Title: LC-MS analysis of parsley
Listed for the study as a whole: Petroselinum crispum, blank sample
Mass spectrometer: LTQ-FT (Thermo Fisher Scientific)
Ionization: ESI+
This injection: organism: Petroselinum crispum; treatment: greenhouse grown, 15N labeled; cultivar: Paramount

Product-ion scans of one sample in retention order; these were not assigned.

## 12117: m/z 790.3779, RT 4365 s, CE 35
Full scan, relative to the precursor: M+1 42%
# m/z	I(rel)
275.232	23
310.956	58
434.213	30
450.178	13
470.093	46
490.010	33
499.371	22
559.298	25
630.329	53
661.481	58
698.013	30
705.747	10
707.579	11
711.094	11
729.880	100
771.720	19
774.361	72
775.677	29

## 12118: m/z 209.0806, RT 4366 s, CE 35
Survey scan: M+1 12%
# m/z	I(rel)
106.982	3
111.092	5
125.023	3
135.065	5
135.935	3
149.129	5
150.925	100
153.042	86
163.083	10
165.017	5
167.171	18
167.861	5
177.062	8
177.940	3
179.070	4
181.042	12
191.101	44
193.966	7

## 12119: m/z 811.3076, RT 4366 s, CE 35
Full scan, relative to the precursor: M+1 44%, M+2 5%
# m/z	I(rel)
294.210	68
300.246	34
313.374	45
335.318	48
482.282	33
483.247	39
497.154	60
530.750	39
565.098	43
586.115	77
608.332	31
657.219	37
664.825	84
675.218	46
681.079	32
693.230	33
780.999	80
795.033	100

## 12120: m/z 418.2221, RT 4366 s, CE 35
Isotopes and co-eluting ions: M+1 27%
# m/z	I(rel)
266.989	5
281.103	8
369.172	5
387.131	100
399.271	3
400.291	3

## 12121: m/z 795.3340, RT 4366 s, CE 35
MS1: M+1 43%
# m/z	I(rel)
409.273	100
602.905	2
613.234	3
709.567	2
777.331	5

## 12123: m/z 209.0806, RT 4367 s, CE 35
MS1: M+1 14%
# m/z	I(rel)
102.861	2
120.940	3
125.156	3
139.085	2
146.888	4
149.114	3
150.963	100
153.011	99
162.884	15
164.988	3
173.009	2
176.106	2
176.982	12
178.044	2
181.075	3
191.086	25
194.179	4

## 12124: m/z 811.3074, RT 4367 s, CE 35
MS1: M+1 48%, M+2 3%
# m/z	I(rel)
255.204	39
325.069	54
362.925	53
383.203	30
426.341	68
433.407	74
434.848	27
437.054	61
482.266	47
519.043	44
536.900	31
540.815	35
563.086	36
633.465	48
651.269	100
665.380	31
683.419	65
795.267	47

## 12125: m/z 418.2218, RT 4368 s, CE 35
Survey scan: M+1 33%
# m/z	I(rel)
263.117	3
265.127	2
267.140	2
281.126	7
369.123	5
387.064	100

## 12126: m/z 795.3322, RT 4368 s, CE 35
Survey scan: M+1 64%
# m/z	I(rel)
291.349	3
409.288	100
418.305	4
671.928	3
749.528	2

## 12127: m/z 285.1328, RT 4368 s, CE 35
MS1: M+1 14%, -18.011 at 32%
# m/z	I(rel)
120.992	25
122.866	18
146.984	11
163.104	13
164.978	38
181.044	12
183.120	8
197.188	24
215.138	10
222.938	9
225.116	11
239.019	22
243.211	22
249.242	9
253.144	17
257.050	22
267.154	100
270.027	53

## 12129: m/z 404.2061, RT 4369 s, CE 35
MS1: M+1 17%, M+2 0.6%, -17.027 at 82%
# m/z	I(rel)
386.980	100

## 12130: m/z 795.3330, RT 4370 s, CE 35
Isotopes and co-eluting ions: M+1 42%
# m/z	I(rel)
330.363	3
365.202	3
409.291	100
453.036	3
486.269	4
561.427	2
593.555	2
605.408	3
697.089	3
759.027	2
763.302	3
777.247	7

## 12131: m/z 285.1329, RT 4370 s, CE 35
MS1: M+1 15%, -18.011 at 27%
# m/z	I(rel)
120.992	20
123.066	12
147.009	22
155.086	12
165.017	39
171.179	13
182.895	12
197.157	14
207.132	11
223.080	12
225.107	17
239.248	14
243.269	24
253.128	25
257.051	32
267.181	100
268.206	10
270.121	72

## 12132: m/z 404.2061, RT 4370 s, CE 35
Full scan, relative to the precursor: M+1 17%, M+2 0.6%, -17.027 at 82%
# m/z	I(rel)
286.216	15
331.156	2
346.086	100
377.929	5
388.740	30

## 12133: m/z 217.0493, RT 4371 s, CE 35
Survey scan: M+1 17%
# m/z	I(rel)
173.054	13
189.099	4
199.055	3
201.964	100

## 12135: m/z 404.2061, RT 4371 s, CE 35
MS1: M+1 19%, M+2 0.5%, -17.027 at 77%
# m/z	I(rel)
368.901	3
387.098	100

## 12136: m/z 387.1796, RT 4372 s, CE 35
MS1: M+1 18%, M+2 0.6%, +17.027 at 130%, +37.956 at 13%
# m/z	I(rel)
118.984	38
127.028	45
136.992	10
145.041	10
172.810	3
185.084	4
202.983	8
221.107	3
223.036	6
233.053	19
245.004	13
263.062	61
265.143	35
281.110	100
283.115	2
340.357	5
369.308	8

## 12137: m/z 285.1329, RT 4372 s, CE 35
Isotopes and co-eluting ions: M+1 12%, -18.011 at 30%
# m/z	I(rel)
120.915	18
123.028	19
129.077	8
164.973	20
171.110	8
173.075	10
197.085	18
211.093	9
225.251	13
239.224	16
241.110	9
243.235	12
249.087	11
253.208	12
266.256	27
267.141	100
270.158	61
271.070	16

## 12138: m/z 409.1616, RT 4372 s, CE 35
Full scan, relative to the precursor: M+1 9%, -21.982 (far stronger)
# m/z	I(rel)
183.207	3
184.085	3
268.335	2
274.131	2
289.128	100
299.182	3
320.289	3
335.293	3
345.040	3
349.418	8
351.425	5
372.240	5
373.156	4
379.293	7
381.178	4
390.406	72
391.370	37
394.385	5

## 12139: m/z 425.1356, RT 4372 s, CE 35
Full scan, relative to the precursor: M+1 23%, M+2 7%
# m/z	I(rel)
209.964	12
224.093	16
229.029	9
267.199	15
274.336	12
279.209	16
289.243	13
307.104	52
325.225	22
332.241	13
344.394	12
349.247	9
379.970	14
384.383	12
399.028	10
407.406	100
408.124	52
409.250	9

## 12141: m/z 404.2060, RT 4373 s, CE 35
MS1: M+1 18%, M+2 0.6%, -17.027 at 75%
# m/z	I(rel)
387.106	100

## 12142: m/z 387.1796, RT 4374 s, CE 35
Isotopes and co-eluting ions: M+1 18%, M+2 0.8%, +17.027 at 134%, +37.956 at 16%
# m/z	I(rel)
118.949	33
126.924	50
137.001	11
145.006	19
184.964	3
202.933	10
221.050	2
223.057	5
233.048	20
245.137	20
262.958	60
265.191	36
281.019	100
368.722	5
369.359	8

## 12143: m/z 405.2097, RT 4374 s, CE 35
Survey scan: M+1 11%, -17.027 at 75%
# m/z	I(rel)
177.061	2
234.202	3
257.204	2
289.130	5
300.341	2
319.040	7
337.012	2
341.156	4
343.359	2
349.382	2
359.194	2
369.083	3
370.421	3
377.232	2
385.768	5
387.217	39
388.134	100
403.439	3

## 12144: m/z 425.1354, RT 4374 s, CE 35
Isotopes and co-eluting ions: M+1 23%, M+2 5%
# m/z	I(rel)
203.081	12
217.181	12
218.877	11
223.235	12
267.102	17
294.244	11
299.158	12
311.080	14
347.254	9
349.955	15
367.240	20
375.234	19
379.210	14
388.477	18
389.465	12
395.353	19
406.238	100
407.293	72

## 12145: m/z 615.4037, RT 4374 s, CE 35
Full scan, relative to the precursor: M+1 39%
# m/z	I(rel)
207.188	5
209.059	4
211.102	3
221.215	20
237.041	4
287.184	3
363.270	4
373.247	5
387.213	3
389.300	6
417.283	4
505.336	10
509.223	7
523.426	100
541.346	4
557.457	8
579.485	10
597.395	59

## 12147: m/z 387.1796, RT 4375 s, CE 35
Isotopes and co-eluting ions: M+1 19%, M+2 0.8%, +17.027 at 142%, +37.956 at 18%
# m/z	I(rel)
119.008	33
127.017	51
137.006	8
145.042	12
167.148	2
202.978	4
214.207	2
223.180	2
233.108	22
244.948	16
263.015	72
265.158	34
281.045	100
283.254	2
314.383	6
340.330	14
368.425	6
369.305	15

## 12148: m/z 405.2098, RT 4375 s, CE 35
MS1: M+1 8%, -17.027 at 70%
# m/z	I(rel)
155.139	5
221.248	3
236.188	3
263.161	4
271.155	3
277.916	3
287.361	4
295.105	3
305.059	6
337.299	7
343.153	2
357.329	3
359.080	4
363.354	9
377.447	3
386.402	13
387.390	55
388.100	100

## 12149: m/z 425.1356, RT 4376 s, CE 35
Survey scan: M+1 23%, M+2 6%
# m/z	I(rel)
141.082	14
174.953	24
204.989	13
227.129	13
251.168	14
269.135	26
276.755	13
289.134	14
290.304	24
310.687	15
351.838	32
361.430	13
365.228	26
380.959	21
391.288	13
396.475	14
406.835	100
415.504	20

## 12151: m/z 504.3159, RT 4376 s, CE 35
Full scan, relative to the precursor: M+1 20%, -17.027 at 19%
# m/z	I(rel)
295.907	12
306.982	26
309.237	42
310.118	32
325.266	94
374.149	24
388.380	18
405.495	21
422.417	38
429.172	16
441.316	38
450.512	13
469.396	100
477.559	13
485.819	75
487.068	28
488.784	14
490.212	22

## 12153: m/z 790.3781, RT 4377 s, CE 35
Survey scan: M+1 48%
# m/z	I(rel)
289.301	18
368.917	38
387.128	76
415.422	57
459.353	19
475.457	29
483.190	29
528.194	10
571.596	27
596.774	16
627.469	36
672.080	32
684.444	10
751.962	41
772.435	100

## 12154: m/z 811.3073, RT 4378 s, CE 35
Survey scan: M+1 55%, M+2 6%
# m/z	I(rel)
289.174	47
295.010	91
318.295	33
368.917	64
370.413	76
425.103	81
458.393	100
483.303	67
531.149	30
551.149	55
630.501	36
648.998	28
664.360	45
752.209	22
774.993	71
779.312	45
793.010	71
796.520	64

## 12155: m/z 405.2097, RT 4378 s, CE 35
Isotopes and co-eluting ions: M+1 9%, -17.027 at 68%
# m/z	I(rel)
170.794	2
269.248	3
280.196	2
337.112	5
342.359	3
345.280	4
370.282	2
378.189	3
386.359	9
386.979	5
387.986	100

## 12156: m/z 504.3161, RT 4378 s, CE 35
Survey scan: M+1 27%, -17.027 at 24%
# m/z	I(rel)
191.107	5
215.047	7
233.272	17
282.694	5
310.371	12
319.653	4
325.026	56
349.247	5
368.910	5
386.402	4
441.173	9
445.342	5
451.190	6
458.055	7
469.217	100
472.031	4
486.323	41
487.130	43

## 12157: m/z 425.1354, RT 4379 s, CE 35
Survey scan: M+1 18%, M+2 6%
# m/z	I(rel)
165.037	8
169.144	14
173.117	9
185.109	9
265.104	8
267.101	13
290.362	17
294.254	17
305.316	10
307.253	17
309.220	10
347.264	13
365.347	11
367.153	11
379.343	14
389.263	31
406.356	53
407.373	100

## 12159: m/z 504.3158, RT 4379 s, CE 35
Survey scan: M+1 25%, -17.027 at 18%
# m/z	I(rel)
214.975	5
243.273	4
254.210	5
283.794	4
307.259	22
325.215	46
341.070	7
369.246	4
375.065	4
377.135	4
400.440	5
416.147	8
441.202	10
459.180	16
469.299	100
485.257	15
486.480	63
487.267	36

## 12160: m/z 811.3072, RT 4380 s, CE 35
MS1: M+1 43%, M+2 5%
# m/z	I(rel)
265.201	49
268.925	90
311.309	45
313.150	79
387.007	32
452.107	39
455.140	55
458.531	34
553.444	84
615.681	51
635.192	40
691.569	78
715.926	100
741.777	53
750.416	32
751.460	71
765.109	41
792.507	37

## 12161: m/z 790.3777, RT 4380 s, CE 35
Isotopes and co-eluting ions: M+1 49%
# m/z	I(rel)
375.072	18
433.188	21
469.162	32
474.316	42
488.455	53
489.454	38
501.315	18
517.239	15
563.244	16
592.472	26
610.842	44
614.045	28
628.261	29
685.241	19
696.411	21
746.455	38
772.186	100
773.451	38

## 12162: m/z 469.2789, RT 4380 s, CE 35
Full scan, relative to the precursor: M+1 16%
# m/z	I(rel)
145.060	7
159.029	11
173.105	9
213.113	11
215.105	36
225.180	8
229.224	7
231.124	7
233.250	15
275.149	8
305.226	9
307.235	100
323.216	10
341.295	14
359.354	9
415.207	30
433.207	21
451.205	39

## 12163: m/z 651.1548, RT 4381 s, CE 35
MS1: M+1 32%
# m/z	I(rel)
271.040	100
433.148	6
475.140	3
519.139	59
565.055	5

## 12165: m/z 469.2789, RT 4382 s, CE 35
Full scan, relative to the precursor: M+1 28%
# m/z	I(rel)
144.981	9
159.060	8
187.144	8
201.098	8
213.188	11
215.143	39
231.124	8
233.260	18
287.184	8
305.245	9
307.195	100
323.237	15
341.281	12
349.334	7
359.233	8
415.285	32
433.314	24
451.266	37

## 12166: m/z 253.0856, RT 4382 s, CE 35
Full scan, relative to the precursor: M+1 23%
# m/z	I(rel)
102.878	3
128.985	10
150.901	100
152.027	3
166.914	5
169.040	2
179.131	2
185.147	2
197.230	5
206.979	2
224.955	9
235.062	10
238.187	14

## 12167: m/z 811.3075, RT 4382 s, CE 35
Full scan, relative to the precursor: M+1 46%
# m/z	I(rel)
246.062	11
285.218	24
343.113	14
369.379	14
417.661	8
563.475	17
621.215	14
623.784	16
649.373	37
691.439	22
764.296	29
765.483	40
775.505	100
782.307	49
784.504	89
792.388	12
793.747	23

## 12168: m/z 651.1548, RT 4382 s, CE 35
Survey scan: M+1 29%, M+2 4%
# m/z	I(rel)
271.040	100
403.153	2
433.054	5
475.236	4
519.105	58
565.121	5

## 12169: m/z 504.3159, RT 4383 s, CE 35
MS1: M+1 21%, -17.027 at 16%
# m/z	I(rel)
255.229	11
264.303	18
269.181	26
282.328	15
301.173	82
311.303	17
313.246	24
325.125	20
326.286	40
337.324	14
349.270	12
355.318	10
357.186	13
387.132	44
405.206	21
428.995	14
470.324	97
487.387	100

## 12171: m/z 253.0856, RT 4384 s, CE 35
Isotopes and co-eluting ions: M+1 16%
# m/z	I(rel)
122.957	3
129.027	8
150.988	100
152.071	3
166.965	4
169.129	2
179.115	5
185.057	3
197.139	7
224.961	10
235.194	4
238.129	14

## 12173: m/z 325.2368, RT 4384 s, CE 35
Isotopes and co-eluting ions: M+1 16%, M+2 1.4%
# m/z	I(rel)
121.060	3
123.076	2
135.117	6
137.013	3
145.078	3
147.078	2
149.094	4
159.138	3
173.220	2
205.095	6
215.202	43
233.132	100
235.188	4
251.269	9
268.165	49
269.132	17
289.348	3
307.143	53

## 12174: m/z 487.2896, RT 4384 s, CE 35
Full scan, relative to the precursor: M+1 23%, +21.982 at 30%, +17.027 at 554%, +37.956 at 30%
# m/z	I(rel)
208.920	9
265.306	23
277.296	10
297.121	30
305.279	11
307.339	11
325.133	13
377.177	15
395.388	25
413.350	21
441.099	100
445.534	17
446.178	8
451.398	10
458.332	14
468.970	83
469.764	10
479.081	12

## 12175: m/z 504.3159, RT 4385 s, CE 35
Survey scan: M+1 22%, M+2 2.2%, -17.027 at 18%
# m/z	I(rel)
237.193	9
249.012	8
255.150	25
287.183	8
301.242	47
311.203	22
313.060	23
323.190	9
325.346	23
326.309	28
387.352	26
417.130	8
435.253	8
441.971	23
445.239	26
470.190	63
487.064	100
487.863	20

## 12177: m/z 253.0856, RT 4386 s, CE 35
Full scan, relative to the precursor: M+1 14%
# m/z	I(rel)
103.005	2
129.026	12
150.988	100
151.957	3
169.016	5
179.176	3
185.154	3
197.133	6
225.201	8
235.150	2
238.126	17

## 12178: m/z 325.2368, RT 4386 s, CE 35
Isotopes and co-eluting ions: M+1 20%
# m/z	I(rel)
121.086	4
133.112	2
135.101	7
137.125	2
147.034	3
149.099	5
159.113	2
173.061	3
205.259	5
215.241	47
233.136	100
235.200	4
251.290	9
268.113	34
269.232	13
283.229	2
289.306	4
307.230	57

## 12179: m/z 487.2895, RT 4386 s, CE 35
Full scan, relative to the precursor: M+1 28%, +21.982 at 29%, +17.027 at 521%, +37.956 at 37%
# m/z	I(rel)
209.005	9
255.308	7
275.273	8
279.189	8
307.189	6
317.337	6
367.412	11
377.299	7
391.327	9
395.347	22
399.105	15
413.026	10
432.930	15
441.076	48
443.303	8
451.385	7
469.269	100
470.248	11

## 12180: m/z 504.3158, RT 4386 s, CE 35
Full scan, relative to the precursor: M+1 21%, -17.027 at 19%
# m/z	I(rel)
179.194	9
233.979	10
253.286	28
254.306	20
277.119	12
301.155	46
308.301	19
313.184	15
325.391	37
326.310	54
339.660	11
387.108	24
429.479	8
469.305	19
470.315	100
472.232	9
487.325	87
488.284	17

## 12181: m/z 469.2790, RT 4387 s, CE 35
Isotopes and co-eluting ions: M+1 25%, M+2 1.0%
# m/z	I(rel)
145.969	9
173.123	10
214.220	10
215.221	16
216.187	25
290.227	8
306.345	9
307.270	37
308.356	100
323.813	11
342.361	13
350.212	9
360.306	7
392.199	6
398.245	6
416.326	38
434.348	30
452.299	41

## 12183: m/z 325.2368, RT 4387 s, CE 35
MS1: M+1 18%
# m/z	I(rel)
121.074	4
135.022	6
137.105	2
145.115	2
147.108	3
149.131	4
159.140	3
173.047	4
205.122	4
215.162	46
217.150	4
233.103	100
235.258	4
251.205	10
268.155	43
269.173	10
289.256	3
307.198	57

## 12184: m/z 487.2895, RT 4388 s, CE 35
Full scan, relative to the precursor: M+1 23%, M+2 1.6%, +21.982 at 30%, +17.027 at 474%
# m/z	I(rel)
283.215	11
325.322	16
361.337	8
363.305	12
367.190	20
391.377	9
395.401	66
403.423	8
413.333	7
425.247	23
431.316	9
433.416	13
441.190	56
443.373	10
454.993	9
457.259	10
469.293	100
482.065	10

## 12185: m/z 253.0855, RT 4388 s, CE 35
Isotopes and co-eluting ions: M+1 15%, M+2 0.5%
# m/z	I(rel)
129.010	9
150.949	100
151.903	24
197.114	4
225.010	7
226.103	3
238.048	16
239.154	8

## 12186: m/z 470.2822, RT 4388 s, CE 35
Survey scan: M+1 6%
# m/z	I(rel)
160.189	7
174.211	9
214.172	10
215.124	12
216.246	31
234.181	18
240.124	9
276.329	11
308.359	100
318.181	9
324.327	15
342.204	12
350.206	8
378.289	10
398.171	11
416.422	41
434.132	20
452.144	55

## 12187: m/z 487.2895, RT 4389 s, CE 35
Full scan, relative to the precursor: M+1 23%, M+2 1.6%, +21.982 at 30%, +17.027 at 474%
# m/z	I(rel)
165.959	6
183.027	6
213.915	7
246.828	5
274.142	6
326.189	11
327.391	12
367.972	11
376.197	12
377.360	10
397.235	7
422.215	7
441.446	7
444.875	5
470.355	100
471.249	32
473.301	8
474.266	9

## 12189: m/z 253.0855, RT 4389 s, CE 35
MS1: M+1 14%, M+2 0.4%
# m/z	I(rel)
128.972	9
130.016	3
150.989	100
151.948	29
167.132	2
179.025	3
185.159	3
197.057	4
198.119	4
225.104	9
226.150	6
238.139	15
239.115	7

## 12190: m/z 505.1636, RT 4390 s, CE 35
# m/z	I(rel)
233.227	14
253.017	33
291.310	5
296.673	7
301.123	32
307.294	24
308.159	5
311.223	5
313.131	6
325.197	48
326.334	13
330.961	4
416.436	7
461.224	10
469.284	100
470.069	16
486.079	25
487.160	73
